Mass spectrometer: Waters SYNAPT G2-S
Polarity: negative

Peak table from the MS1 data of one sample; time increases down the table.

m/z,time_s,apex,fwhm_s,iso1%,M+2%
404.175,356,2.3e3,11,16,-
269.046,356,1.8e3,14,24,-
284.151,356,1.6e3,9,-,-
627.138,356,1.6e3,12,28,-
281.104,356,1.0e3,12,-,-
452.959,356,7.1e2,12,-,-
306.995,356,6.6e2,9,-,-
218.021,356,5.6e2,16,-,-
359.019,356,5.2e2,6,-,-
543.046,356,5.2e2,18,-,-
253.145,356,4.1e2,12,-,-
529.067,356,3.8e2,13,-,-
389.208,356,3.3e2,5,-,-
242.997,356,3.2e2,19,-,-
385.150,356,2.8e2,6,-,-
346.134,356,2.8e2,11,-,-
533.041,358,3.9e3,3,-,-
569.036,358,2.0e3,4,-,-
303.217,358,1.1e3,9,-,-
137.024,358,1.1e3,8,-,-
453.177,358,7.5e2,3,-,-
371.114,358,4.5e2,5,-,-
425.184,358,4.0e2,8,-,-
291.146,359,1.5e3,6,-,-
517.068,359,1.3e3,4,-,-
240.124,359,8.5e2,4,-,-
501.102,359,8.5e2,6,-,-
793.139,359,7.2e2,4,-,-
390.196,359,7.1e2,5,-,-
109.029,359,3.4e2,9,-,-
255.067,359,3.1e2,5,-,-
276.999,359,3.0e2,7,-,-
431.193,360,4.2e3,3,-,-
403.162,360,1.3e3,9,-,-
155.108,360,1.2e3,4,-,-
267.124,360,1.1e3,5,-,-
497.077,360,7.0e2,11,-,-
313.166,360,4.1e2,10,-,-
384.174,360,3.1e2,7,-,-
507.152,361,1.4e3,5,-,-
378.159,361,1.3e3,7,-,-
349.166,361,1.2e3,11,36,-
472.256,361,1.1e3,3,-,-
456.988,361,9.0e2,6,-,-
457.208,361,7.7e2,10,-,-
285.171,361,7.3e2,6,-,-
455.191,361,7.0e2,7,-,-
265.143,361,6.4e2,5,-,-
401.182,361,5.7e2,13,-,-
267.161,361,5.2e2,6,-,-
297.136,361,4.2e2,18,-,-
288.128,361,3.9e2,5,-,-
181.054,361,3.8e2,7,-,-
187.007,361,3.7e2,5,-,-
227.039,361,3.4e2,5,-,-
187.098,361,3.0e2,25,-,-
405.028,361,2.5e2,6,-,-
477.176,361,2.5e2,7,-,-
258.992,362,4.1e3,45,-,-
198.114,362,3.8e3,8,-,-
413.219,362,3.4e3,5,-,-
285.080,362,1.9e3,6,-,-
332.118,362,1.7e3,5,-,-
268.156,362,1.5e3,5,-,-
367.051,362,1.4e3,7,-,-
275.005,362,1.4e3,6,-,-
321.092,362,1.3e3,6,-,-
513.072,362,1.2e3,10,-,-
200.130,362,1.0e3,7,-,-
180.913,362,9.5e2,7,-,-
269.140,362,8.5e2,11,-,-
409.188,362,7.1e2,6,-,-
334.170,362,5.6e2,6,-,-
280.974,362,3.6e2,11,-,-
257.048,362,3.2e2,9,-,-
281.139,363,2.6e3,7,-,-
298.130,363,2.5e3,4,-,-
364.181,363,2.0e3,4,-,-
358.133,363,1.5e3,5,-,-
250.112,363,1.4e3,6,-,-
273.171,363,8.7e2,5,-,-
251.096,363,7.0e2,6,-,-
397.096,363,6.3e2,4,-,-
346.134,363,5.1e2,7,-,-
331.139,363,4.7e2,7,-,-
270.171,363,4.3e2,5,-,-
373.187,364,2.6e3,5,-,-
375.203,364,1.2e3,5,-,-
515.181,364,1.1e3,5,-,-
459.225,364,5.4e2,18,-,-
387.166,365,1.4e3,9,-,-
417.214,365,8.8e2,8,-,-
445.236,365,6.6e2,8,-,-
434.995,366,7.3e2,10,-,-
438.010,366,6.3e2,6,-,-
434.843,366,5.6e2,7,127,-
909.552,367,8.4e2,6,-,-
438.797,367,8.4e2,6,-,-
689.961,367,7.6e2,5,-,-
909.385,367,5.8e2,4,-,-
